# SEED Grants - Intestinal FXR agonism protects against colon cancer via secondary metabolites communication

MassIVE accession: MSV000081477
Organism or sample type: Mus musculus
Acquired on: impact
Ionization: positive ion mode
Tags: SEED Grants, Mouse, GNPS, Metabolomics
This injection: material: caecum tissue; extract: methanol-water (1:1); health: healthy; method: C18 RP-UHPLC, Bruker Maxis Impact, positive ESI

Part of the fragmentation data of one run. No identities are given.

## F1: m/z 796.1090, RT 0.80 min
<pre>
118.064	2448,
119.071	192,
130.060	249,
157.076	4556,
158.059	2107,
158.078	1030,
159.061	248,
175.085	10000,
176.091	1254,
188.069	709,
205.098	909,
227.078	218,
283.126	271,
558.010	406,
622.029	5630,
622.117	209,
623.033	861,
624.030	252
</pre>

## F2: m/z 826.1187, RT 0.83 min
<pre>
146.060	163,
188.070	2998,
189.073	313,
205.097	720,
206.100	145,
540.007	255,
622.029	10000,
623.033	1265,
624.032	145
</pre>

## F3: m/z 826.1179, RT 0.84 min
<pre>
146.060	174,
188.070	3132,
189.074	369,
205.096	859,
206.101	141,
540.005	210,
622.029	10000,
623.033	1355,
624.034	194
</pre>

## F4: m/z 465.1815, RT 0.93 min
<pre>
95.084	498,
104.052	621,
132.101	2015,
144.081	494,
146.062	2781,
159.087	625,
188.070	10000,
188.112	516,
189.073	1470,
198.112	2300,
198.168	529,
199.115	477,
205.095	844,
243.135	464,
244.117	2571,
245.124	1045,
261.143	5781,
262.145	1063
</pre>

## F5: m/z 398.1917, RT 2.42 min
<pre>
110.070	1114,
159.119	890,
185.949	938,
244.996	788,
253.025	795,
274.012	795,
280.020	754,
289.166	1074,
308.174	761,
316.165	1658,
317.148	1984,
325.181	795,
334.174	7329,
337.171	754,
352.188	10000,
353.193	4307,
380.186	1005,
398.191	5659
</pre>

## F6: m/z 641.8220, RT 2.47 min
<pre>
130.089	4648,
134.060	4316,
136.074	10000,
153.100	3875,
175.108	6606,
203.103	6421,
237.123	5571,
243.131	4280,
257.166	4207,
260.076	4207,
304.139	4688,
364.054	4133,
416.225	3948,
436.992	4207,
455.146	5312,
489.137	4207,
496.142	4797,
617.344	5054
</pre>

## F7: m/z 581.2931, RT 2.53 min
<pre>
118.066	559,
123.117	375,
147.108	318,
162.113	336,
185.171	294,
200.144	324,
227.180	300,
240.975	294,
279.144	294,
361.218	827,
401.246	324,
432.085	298,
441.330	440,
467.118	303,
501.336	10000,
502.340	2678,
503.342	1110,
581.290	979
</pre>

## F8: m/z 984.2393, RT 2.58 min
<pre>
138.055	396,
186.076	640,
273.060	387,
343.157	309,
348.156	306,
363.217	4526,
364.221	622,
381.222	482,
384.154	300,
550.593	393,
620.040	322,
624.021	458,
644.011	10000,
645.012	1147,
668.419	322,
673.125	291,
721.939	374,
822.215	319
</pre>

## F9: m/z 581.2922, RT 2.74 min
<pre>
120.083	721,
144.062	1120,
160.103	708,
167.043	804,
173.064	727,
197.117	682,
201.117	721,
209.066	676,
217.161	869,
264.117	714,
267.107	676,
324.169	695,
330.104	695,
336.065	978,
427.205	792,
501.332	10000,
502.343	3958,
581.293	1949
</pre>

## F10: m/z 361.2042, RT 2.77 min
<pre>
115.085	805,
119.072	1351,
120.081	10000,
143.087	731,
157.137	837,
158.094	3711,
159.101	1025,
160.114	899,
173.090	1316,
175.118	2247,
176.110	2534,
177.102	1241,
203.116	1222,
205.096	1504,
215.113	1943,
221.129	6675,
232.140	1403,
345.225	1151
</pre>

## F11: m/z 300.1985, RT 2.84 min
<pre>
95.087	706,
99.043	1842,
102.089	1329,
115.036	2979,
119.075	731,
123.115	1810,
126.058	624,
128.109	706,
145.049	6270,
156.066	712,
159.065	5322,
184.174	1473,
202.106	10000,
216.123	8652,
227.145	1560,
228.120	1436,
233.174	674,
245.148	3420
</pre>

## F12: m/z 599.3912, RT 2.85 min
<pre>
123.115	1233,
159.064	804,
173.129	786,
184.168	1655,
197.092	780,
216.123	10000,
282.088	745,
298.203	1024,
302.203	1436,
312.136	751,
345.233	911,
346.181	751,
403.146	775,
486.231	1173,
499.301	1054,
501.051	721,
506.201	775,
599.386	6035
</pre>

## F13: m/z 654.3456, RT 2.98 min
<pre>
113.070	713,
141.066	630,
155.079	2013,
187.069	752,
212.138	4333,
240.131	2181,
243.133	1394,
256.129	658,
261.149	740,
284.125	4807,
284.162	630,
300.155	673,
302.138	1100,
318.168	803,
397.209	987,
415.217	10000,
416.221	1534,
622.034	650
</pre>

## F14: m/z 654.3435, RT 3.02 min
<pre>
152.071	693,
155.080	1761,
187.073	970,
209.104	570,
212.139	4299,
240.135	1971,
243.134	1571,
256.136	693,
261.143	974,
284.123	4868,
285.129	1057,
318.161	1180,
338.206	760,
369.208	748,
379.924	629,
415.218	10000,
416.222	2803,
417.115	634
</pre>

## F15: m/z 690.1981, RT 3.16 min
<pre>
145.054	725,
147.065	942,
162.076	3938,
183.091	1107,
204.085	977,
272.067	2343,
306.120	1168,
348.082	1179,
354.100	732,
374.070	1263,
390.042	10000,
391.047	2683,
408.053	5264,
409.057	1465,
534.083	2362,
535.088	2087,
552.093	5732,
553.099	981
</pre>

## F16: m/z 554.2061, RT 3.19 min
<pre>
181.087	135,
182.096	2335,
183.102	10000,
184.106	1356,
185.109	101
</pre>

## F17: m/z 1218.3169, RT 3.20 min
<pre>
390.042	855,
408.052	10000,
409.055	2306,
410.055	673,
552.099	2832,
553.100	1126,
570.111	714,
714.148	2443,
715.149	515,
732.162	694,
876.199	3740,
877.207	1306,
878.216	644,
1038.253	2712,
1039.252	1263,
1056.270	856,
1200.309	624,
1218.317	5400
</pre>

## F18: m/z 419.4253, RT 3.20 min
<pre>
97.027	1555,
98.975	1404,
120.078	1658,
127.084	1294,
146.097	2864,
161.031	1329,
177.005	1301,
192.049	1603,
199.049	2117,
242.052	2316,
261.030	1904,
348.086	10000,
349.082	1301,
374.066	8159,
390.047	3472,
392.074	1390,
396.196	1246,
408.055	4561
</pre>

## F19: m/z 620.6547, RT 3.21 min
<pre>
289.943	476,
290.926	484,
309.952	469,
331.954	934,
333.946	450,
348.085	470,
351.960	1011,
373.964	567,
393.971	2786,
408.051	543,
413.975	812,
415.974	1154,
455.986	1830,
475.991	2158,
477.989	3792,
540.006	10000,
541.009	1188,
558.017	3652
</pre>

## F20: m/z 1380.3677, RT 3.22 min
<pre>
390.043	1885,
408.053	6875,
409.055	2603,
552.099	4075,
553.101	1012,
570.103	1250,
714.148	8892,
715.149	4026,
716.155	1278,
876.203	10000,
877.204	3782,
878.194	1985,
1038.251	6616,
1039.255	2983,
1200.315	2303,
1201.319	1453,
1218.309	1084,
1380.367	6011
</pre>

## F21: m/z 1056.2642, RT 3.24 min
<pre>
348.086	461,
374.065	275,
390.043	751,
408.053	10000,
409.055	2170,
410.055	512,
552.097	2083,
553.099	612,
570.104	541,
714.150	1719,
715.150	467,
876.205	1318,
877.206	603,
894.211	1422,
895.213	656,
896.222	637,
1038.257	673,
1056.262	4810
</pre>

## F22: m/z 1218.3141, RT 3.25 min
<pre>
390.043	1008,
408.054	10000,
409.058	2542,
552.096	4062,
553.099	1395,
570.103	914,
714.149	4412,
715.149	1431,
716.149	684,
732.158	808,
876.201	7300,
877.204	3154,
878.202	781,
1038.255	3066,
1039.249	1284,
1056.259	611,
1200.312	652,
1218.315	6016
</pre>

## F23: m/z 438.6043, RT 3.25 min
<pre>
109.027	786,
175.116	821,
201.053	901,
217.128	719,
225.082	981,
255.112	1296,
313.118	728,
323.100	932,
348.086	10000,
349.087	3403,
374.065	6362,
375.069	1158,
390.041	5479,
391.043	1962,
408.050	5635,
409.056	2250,
410.043	826,
422.155	1145
</pre>

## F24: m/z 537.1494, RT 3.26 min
<pre>
127.038	836,
183.105	1359,
301.103	368,
317.215	366,
329.085	321,
348.087	6855,
349.087	1924,
365.101	783,
365.427	306,
366.104	376,
374.066	2484,
375.067	615,
390.040	3328,
391.047	706,
401.165	274,
408.055	10000,
409.055	2050,
410.054	472
</pre>

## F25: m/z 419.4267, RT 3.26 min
<pre>
170.032	1295,
182.033	969,
191.040	1095,
192.045	3127,
200.045	769,
201.051	1165,
209.045	889,
239.045	1350,
261.027	833,
296.140	935,
348.086	10000,
349.092	2018,
374.065	7759,
375.071	1541,
390.042	4238,
391.041	1165,
408.056	2942,
409.061	889
</pre>

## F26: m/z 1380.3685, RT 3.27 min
<pre>
390.043	2240,
391.047	512,
408.053	849,
534.086	1422,
552.096	2302,
553.094	473,
714.149	10000,
715.150	3269,
716.149	1014,
876.201	6372,
877.205	2603,
878.207	800,
1038.251	2759,
1039.256	1333,
1040.254	622,
1200.305	1294,
1201.313	820,
1380.369	5654
</pre>

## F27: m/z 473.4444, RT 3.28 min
<pre>
161.029	977,
191.039	1909,
192.046	2627,
200.043	2240,
201.051	1232,
219.018	1131,
221.032	769,
242.053	853,
263.061	702,
272.065	2300,
273.076	652,
348.087	2979,
349.089	1285,
353.090	810,
374.066	2659,
390.044	10000,
391.047	1730,
408.054	2201
</pre>

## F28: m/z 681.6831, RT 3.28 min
<pre>
127.038	1466,
145.048	2108,
163.059	892,
183.103	598,
273.075	713,
348.083	1836,
374.066	4009,
390.043	10000,
391.045	2440,
408.054	4932,
409.057	635,
474.068	1592,
534.088	1577,
552.096	9595,
553.096	2495,
554.096	718,
622.026	7007,
623.036	605
</pre>

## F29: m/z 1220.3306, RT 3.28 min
<pre>
348.088	1061,
390.042	2695,
408.053	8530,
409.061	1960,
552.097	5444,
553.098	2018,
714.150	7559,
715.150	3369,
858.185	953,
876.200	10000,
877.202	3494,
878.212	1498,
1038.256	2119,
1039.258	1394,
1058.278	1223,
1059.276	1293,
1218.324	2169,
1220.331	4678
</pre>

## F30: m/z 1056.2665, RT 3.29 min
<pre>
348.086	807,
390.044	1086,
391.050	572,
408.053	10000,
409.055	2343,
410.059	571,
552.096	2734,
553.098	1161,
570.107	693,
714.147	2878,
715.154	891,
732.158	737,
876.202	2903,
877.202	1885,
878.202	575,
896.229	578,
1038.255	787,
1056.260	5117
</pre>

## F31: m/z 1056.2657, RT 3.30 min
<pre>
348.085	578,
390.044	643,
408.053	10000,
409.057	2152,
410.055	543,
552.096	2603,
553.095	827,
554.100	291,
570.109	576,
714.149	2651,
715.151	894,
716.153	315,
732.163	611,
876.200	3076,
877.203	1310,
878.204	532,
1038.251	759,
1056.264	4211
</pre>

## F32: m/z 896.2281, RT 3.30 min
<pre>
348.086	959,
374.064	374,
390.042	1193,
391.044	344,
408.054	10000,
409.058	2390,
410.057	836,
552.097	1924,
553.099	434,
570.105	344,
714.146	633,
715.151	282,
732.160	338,
734.176	3574,
735.176	1278,
736.176	624,
894.215	662,
896.224	4729
</pre>

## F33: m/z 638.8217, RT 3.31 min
<pre>
138.048	931,
147.114	1362,
172.116	3225,
185.127	1227,
199.074	926,
212.113	972,
217.137	10000,
219.132	916,
245.132	3977,
333.188	1176,
342.214	936,
348.089	2231,
390.043	5977,
391.042	1289,
408.052	1992,
409.056	983,
420.220	1321,
605.301	1268
</pre>

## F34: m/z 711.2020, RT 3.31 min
<pre>
126.055	2991,
138.053	2264,
144.064	562,
168.066	1158,
186.077	1564,
197.127	587,
204.086	7007,
348.087	836,
374.065	967,
390.044	10000,
391.043	1979,
392.046	594,
408.054	4075,
409.055	710,
534.084	2576,
552.097	2434,
553.098	1234,
585.143	575
</pre>

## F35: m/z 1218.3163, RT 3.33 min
<pre>
390.043	2668,
391.045	748,
408.055	1119,
534.085	2111,
535.087	579,
552.096	2209,
553.101	626,
696.138	477,
714.148	10000,
715.152	3389,
716.153	1091,
876.201	5527,
877.205	2266,
878.202	748,
1038.253	1924,
1039.260	950,
1200.300	487,
1218.317	5571
</pre>

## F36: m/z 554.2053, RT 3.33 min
<pre>
182.096	1813,
183.102	10000,
184.105	1423,
196.115	132,
348.088	167,
349.090	112,
374.066	138,
390.043	405,
408.053	107
</pre>

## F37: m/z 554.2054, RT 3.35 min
<pre>
166.075	139,
182.096	2159,
183.102	10000,
184.105	1135,
185.107	107,
196.109	199,
197.118	214,
390.042	104,
408.217	116
</pre>

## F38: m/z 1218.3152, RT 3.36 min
<pre>
390.040	3552,
408.053	2181,
529.174	557,
534.089	1639,
535.090	777,
552.095	4890,
714.147	10000,
715.159	3164,
716.150	956,
876.203	6074,
877.203	2776,
878.204	699,
896.218	1139,
918.202	541,
1038.258	2253,
1039.270	771,
1040.270	1171,
1218.318	3555
</pre>

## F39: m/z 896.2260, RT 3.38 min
<pre>
348.086	1288,
349.093	268,
374.066	855,
390.042	2323,
391.046	478,
408.054	10000,
409.057	2520,
410.055	702,
552.095	2983,
553.100	693,
554.100	282,
714.149	1255,
715.150	522,
734.174	1898,
735.177	698,
736.188	207,
894.209	1082,
896.226	3186
</pre>

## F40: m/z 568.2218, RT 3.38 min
<pre>
181.088	115,
182.096	500,
183.102	870,
196.112	3677,
197.118	10000,
198.121	1249
</pre>

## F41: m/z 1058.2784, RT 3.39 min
<pre>
390.043	3716,
391.046	782,
408.054	1407,
409.056	385,
534.084	2759,
535.087	699,
552.096	2749,
553.097	681,
696.142	605,
714.148	10000,
715.150	3474,
716.151	1340,
876.202	3845,
877.205	1638,
878.203	742,
1038.248	333,
1056.266	2209,
1058.277	5220
</pre>

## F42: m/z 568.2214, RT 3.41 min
<pre>
182.096	169,
196.111	2781,
197.118	10000,
198.121	1329
</pre>

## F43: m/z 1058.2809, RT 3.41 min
<pre>
390.044	3311,
391.045	795,
408.053	1710,
409.061	428,
534.084	2783,
535.092	1094,
552.094	2510,
553.102	745,
696.140	677,
714.147	10000,
715.153	3691,
716.151	1597,
876.202	3772,
877.203	1542,
878.201	830,
896.227	1055,
1056.274	2123,
1058.279	5239
</pre>

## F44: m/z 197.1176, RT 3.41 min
<pre>
107.057	712,
111.062	423,
120.978	437,
135.095	451,
139.053	769,
149.014	437,
153.072	1025,
154.076	2537,
155.083	3372,
165.075	1367,
166.074	632,
167.090	817,
168.091	826,
181.087	3215,
182.094	4131,
194.992	551,
195.103	2047,
197.118	10000
</pre>

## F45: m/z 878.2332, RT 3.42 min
<pre>
183.101	429,
197.115	663,
348.085	316,
374.065	596,
390.045	418,
392.078	1886,
408.055	569,
536.117	10000,
537.124	2996,
538.122	818,
554.125	407,
680.164	679,
698.170	7031,
699.173	2366,
700.171	737,
860.225	999,
876.194	618,
878.238	6787
</pre>

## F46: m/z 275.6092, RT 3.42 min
<pre>
92.055	420,
99.063	1591,
146.055	477,
148.039	468,
159.064	620,
165.072	404,
166.075	836,
168.078	392,
169.087	449,
181.084	454,
182.096	2944,
183.101	10000,
184.109	1914,
196.110	1238,
197.118	2192,
198.125	504,
199.071	573,
199.097	636
</pre>

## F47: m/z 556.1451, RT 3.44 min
<pre>
182.096	1434,
183.102	7383,
184.106	1249,
348.086	4885,
349.090	992,
350.094	210,
374.066	2944,
375.069	530,
392.076	10000,
393.079	2573,
394.081	392,
556.143	4468
</pre>

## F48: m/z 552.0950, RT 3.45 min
<pre>
126.055	840,
138.055	265,
144.066	563,
182.096	2988,
183.102	10000,
184.106	716,
186.076	356,
196.111	453,
197.120	392,
348.087	8813,
349.091	1921,
374.065	1476,
390.043	320,
391.040	240,
392.077	3103,
408.057	482,
431.121	248,
552.100	229
</pre>

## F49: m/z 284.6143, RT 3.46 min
<pre>
91.048	1157,
99.062	3030,
119.072	509,
120.044	1202,
148.039	741,
166.075	849,
169.086	828,
172.041	504,
182.096	3286,
183.102	10000,
184.109	1497,
196.081	476,
196.111	2233,
197.118	8657,
198.121	1525,
200.106	2023,
210.125	580,
215.128	479
</pre>

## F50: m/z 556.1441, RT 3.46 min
<pre>
129.054	114,
166.077	103,
182.097	1198,
183.102	8389,
184.105	1445,
185.106	128,
348.087	4861,
349.090	1049,
350.095	315,
374.066	3186,
375.068	666,
390.036	168,
392.076	10000,
393.079	2206,
394.082	188,
556.142	3953
</pre>

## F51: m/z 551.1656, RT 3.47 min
<pre>
126.054	297,
138.054	404,
144.064	682,
181.088	306,
182.096	2947,
183.102	10000,
184.105	438,
196.115	572,
197.118	2135,
198.120	721,
348.086	8213,
349.089	1726,
350.091	548,
390.045	497,
408.055	422,
422.233	488,
423.235	313,
551.166	3757
</pre>

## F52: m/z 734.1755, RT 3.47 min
<pre>
120.079	705,
183.102	2507,
184.104	2573,
197.116	1738,
348.085	3127,
349.086	731,
374.066	1439,
379.141	585,
390.043	10000,
391.048	1290,
392.048	874,
408.054	7754,
409.059	2222,
534.085	1137,
552.101	2688,
553.091	832,
622.033	1205,
734.172	2372
</pre>

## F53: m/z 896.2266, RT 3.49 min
<pre>
348.086	712,
374.067	867,
390.043	10000,
391.047	1920,
392.044	542,
408.054	3181,
409.058	701,
534.085	5005,
535.085	1161,
536.088	401,
552.096	4084,
553.099	908,
554.097	410,
696.136	525,
714.147	9634,
715.150	3313,
716.153	1086,
896.226	6572
</pre>

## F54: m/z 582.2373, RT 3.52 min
<pre>
182.095	114,
196.113	766,
197.118	1445,
198.123	202,
210.128	2937,
211.134	10000,
212.137	1348,
456.270	191
</pre>

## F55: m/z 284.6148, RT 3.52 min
<pre>
99.064	1453,
108.067	441,
119.074	431,
120.044	737,
148.038	777,
156.080	437,
165.090	454,
169.086	1068,
182.094	3257,
183.102	10000,
184.104	1307,
185.108	425,
195.105	514,
196.111	3386,
197.118	7397,
198.124	1547,
200.104	1414,
215.127	623
</pre>

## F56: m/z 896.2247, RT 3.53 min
<pre>
197.119	529,
211.128	482,
344.180	536,
390.043	8521,
391.045	1519,
408.055	2607,
409.058	792,
534.084	2563,
535.086	491,
536.082	483,
552.095	4368,
553.102	1310,
714.144	1570,
715.162	624,
734.173	10000,
735.178	3108,
736.182	1219,
896.224	4382
</pre>

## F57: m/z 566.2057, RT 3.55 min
<pre>
182.096	118,
196.112	3298,
197.118	10000,
198.121	1252
</pre>

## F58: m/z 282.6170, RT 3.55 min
<pre>
99.064	655,
120.044	433,
148.040	391,
168.085	352,
169.086	724,
181.086	370,
182.095	3201,
183.102	10000,
184.110	1219,
196.112	2686,
197.118	6978,
198.123	1631,
199.098	420,
202.123	334,
211.133	646,
212.107	532,
213.112	410,
214.117	446
</pre>

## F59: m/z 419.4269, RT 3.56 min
<pre>
180.102	1869,
191.037	1975,
193.095	1836,
197.118	1909,
198.122	1215,
211.143	1803,
249.162	1638,
271.108	1202,
276.193	1354,
293.147	2345,
294.161	3474,
339.227	1526,
348.087	2986,
349.091	1110,
374.069	2471,
390.045	10000,
391.048	1929,
392.040	1288
</pre>

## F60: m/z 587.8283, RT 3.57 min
<pre>
147.111	253,
159.093	195,
182.099	243,
183.099	192,
187.143	1425,
196.112	2830,
197.118	10000,
198.123	1444,
211.139	228,
212.136	253,
260.197	289,
344.122	378,
390.044	510,
446.232	184,
457.205	163,
463.232	181,
464.242	418,
508.233	218
</pre>
